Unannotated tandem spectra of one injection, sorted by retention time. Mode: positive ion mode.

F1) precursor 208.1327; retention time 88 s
# peak_mz	height
168.0684	1.000
167.0653	0.318
183.0933	0.280
181.0749	0.197
196.0645	0.193
98.0321	0.157
182.0814	0.157
80.0207	0.153
97.0739	0.142
123.0471	0.136
141.9067	0.131
84.0864	0.114
111.0167	0.110
141.0579	0.102
165.0317	0.102
149.1411	0.100
169.0421	0.064
197.1240	0.061
185.1323	0.059

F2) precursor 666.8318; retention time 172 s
# peak_mz	height
666.8320	1.000
127.0881	0.489
517.7620	0.480
281.1172	0.449
506.2879	0.338
379.1795	0.333
490.2124	0.329
538.7738	0.329
274.1287	0.324
511.2829	0.324
182.0537	0.320
271.1451	0.320
546.7800	0.311
186.1264	0.307
525.2570	0.307
557.7076	0.302
136.0655	0.289
112.0487	0.284
545.1648	0.280
189.0887	0.276
231.1250	0.276
627.1876	0.276
547.7996	0.271
569.2447	0.267
157.0981	0.262
624.9444	0.262
160.9535	0.258
161.0897	0.258

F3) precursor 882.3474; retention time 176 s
# peak_mz	height
621.2361	1.000
882.3441	0.738
676.2611	0.302
502.1842	0.275
604.2421	0.257
328.1200	0.233
416.1457	0.214
397.1359	0.210
622.2427	0.210
658.2360	0.210
475.1971	0.201
735.2767	0.201
603.2162	0.199
262.1180	0.192
425.1330	0.192
589.2308	0.190
865.3597	0.181
865.0991	0.169
746.2434	0.165
763.2863	0.162
701.2572	0.160
828.3926	0.160
590.2184	0.158
293.0879	0.156
454.1429	0.153
415.1494	0.149
658.3221	0.144
764.3014	0.142

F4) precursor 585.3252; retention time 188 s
# peak_mz	height
359.1563	1.000
284.1251	0.395
187.0699	0.375
155.0823	0.372
360.1639	0.371
262.1042	0.271
188.0814	0.132
205.0828	0.126
183.1530	0.109
127.0849	0.097
342.1540	0.085
128.0927	0.080
159.0767	0.080
285.1294	0.077
143.0805	0.072
532.2570	0.072
142.0892	0.062
366.0567	0.062
199.1833	0.061
143.1171	0.060
483.2394	0.060
341.1462	0.059
579.3152	0.058
86.0925	0.057
136.0623	0.057
426.1945	0.056
115.0918	0.055
244.9713	0.055

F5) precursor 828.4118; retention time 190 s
# peak_mz	height
488.1964	1.000
828.4092	0.271
489.2006	0.219
587.2701	0.217
242.1485	0.205
276.1234	0.151
471.1671	0.125
341.2197	0.117
682.3568	0.107
470.1775	0.106
341.1487	0.091
243.1469	0.082
353.1758	0.077
342.2212	0.068
681.3410	0.067
588.2766	0.066
391.1498	0.063
463.6847	0.062
213.1242	0.060
490.2092	0.060
683.3832	0.060
155.0837	0.059
389.2788	0.058
487.8250	0.056
553.2918	0.056
425.2097	0.054
346.3502	0.053
812.4164	0.053

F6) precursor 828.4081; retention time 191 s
# peak_mz	height
488.1964	1.000
489.2004	0.209
242.1491	0.201
587.2617	0.195
828.4094	0.143
681.3456	0.129
231.1095	0.123
243.1603	0.115
793.3615	0.104
243.1324	0.098
385.4092	0.093
488.2725	0.088
487.8992	0.084
84.0827	0.083
213.0903	0.081
453.1590	0.081
511.2730	0.081
627.7493	0.081
670.2007	0.080
729.3621	0.080
557.2748	0.077
588.2605	0.076
763.7355	0.075
345.1487	0.074
204.0900	0.072
589.2814	0.071
241.7983	0.070
284.1479	0.070

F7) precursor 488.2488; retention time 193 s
# peak_mz	height
203.1032	1.000
286.1619	0.424
258.1614	0.333
143.0819	0.324
186.1230	0.252
136.0760	0.250
86.0942	0.208
241.1330	0.197
116.0746	0.190
242.1377	0.181
359.1328	0.181
126.1110	0.164
84.0480	0.162
143.1192	0.157
129.0975	0.153
130.0706	0.151
370.1483	0.151
260.1263	0.148
468.2112	0.148
120.0793	0.146
121.0769	0.146
171.0613	0.146
245.1170	0.146
361.0340	0.146
401.0341	0.146
159.0901	0.144
195.0793	0.144
290.1640	0.144

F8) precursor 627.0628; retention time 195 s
# peak_mz	height
127.0863	1.000
155.0820	0.639
226.1496	0.537
169.1335	0.406
212.1012	0.296
532.3013	0.264
254.1513	0.246
268.1310	0.243
517.2761	0.243
396.2228	0.238
136.0600	0.230
548.2697	0.220
455.2130	0.212
110.0721	0.209
533.1547	0.209
524.5740	0.194
299.1559	0.181
552.2737	0.181
578.2582	0.181
505.1479	0.178
211.1469	0.175
567.2548	0.173
312.1770	0.167
432.2515	0.167
271.1451	0.165
414.2428	0.165
341.1834	0.162
380.1982	0.162

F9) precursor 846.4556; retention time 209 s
# peak_mz	height
846.4538	1.000
634.3063	0.379
86.0962	0.352
442.2297	0.326
299.2105	0.286
327.2113	0.277
213.1632	0.266
440.2865	0.250
540.3970	0.229
412.2935	0.220
185.1685	0.219
635.3167	0.206
654.3879	0.206
522.2233	0.202
326.2444	0.200
329.1501	0.191
521.2239	0.180
229.1406	0.175
416.1935	0.175
539.3583	0.175
529.2664	0.164
426.2678	0.155
511.3560	0.144
281.1505	0.138
646.2426	0.138
369.2430	0.133
381.2686	0.131
295.1020	0.129

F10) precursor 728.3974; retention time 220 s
# peak_mz	height
371.1934	1.000
728.3972	0.732
372.1933	0.575
274.1392	0.376
358.2044	0.217
245.1314	0.215
333.0876	0.171
456.2683	0.154
126.0553	0.152
293.1655	0.146
185.0971	0.144
218.1451	0.136
324.6880	0.132
338.6871	0.130
726.2686	0.130
564.7429	0.128
86.0980	0.126
242.1171	0.126
358.2307	0.126
415.1777	0.124
455.2565	0.124
623.9009	0.124
174.0986	0.120
290.2152	0.120
555.3578	0.120
217.1292	0.118
467.2144	0.118
670.0831	0.114

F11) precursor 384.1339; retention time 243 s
# peak_mz	height
223.0885	1.000
211.0875	0.467
205.1366	0.248
366.1246	0.192
196.0660	0.184
224.0904	0.182
120.0468	0.152
207.0965	0.146
200.9381	0.136
323.1145	0.136
195.0974	0.134
250.8490	0.132
247.0477	0.130
156.1377	0.128
181.9732	0.128
210.9649	0.128
215.0556	0.126
182.9372	0.120
367.1336	0.120
140.0727	0.116
307.1228	0.114
200.1189	0.112
141.0721	0.110
222.7938	0.110
255.1143	0.110
178.1178	0.106
185.1350	0.104
212.0899	0.102

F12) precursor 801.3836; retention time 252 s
# peak_mz	height
217.1188	1.000
227.1797	0.707
217.1488	0.581
493.4784	0.396
326.1843	0.347
488.3078	0.302
418.8552	0.288
642.6188	0.284
381.1557	0.279
249.1578	0.275
543.2534	0.275
668.7504	0.257
628.7609	0.248
700.8917	0.248
775.2936	0.248
685.3826	0.243
264.1140	0.239
652.8332	0.239
199.1056	0.234
360.2376	0.230
662.3298	0.225
219.9425	0.221
742.9809	0.221
356.2119	0.216
504.8256	0.216
765.3956	0.216
476.2505	0.212
573.1205	0.212

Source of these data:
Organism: Pseudomonas aeruginosa
Acquired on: maXis
Strain: PACF09
Treatment: no bicarbonate (control)
Title: Bicarbonate and Pseudomonas 3D
Repository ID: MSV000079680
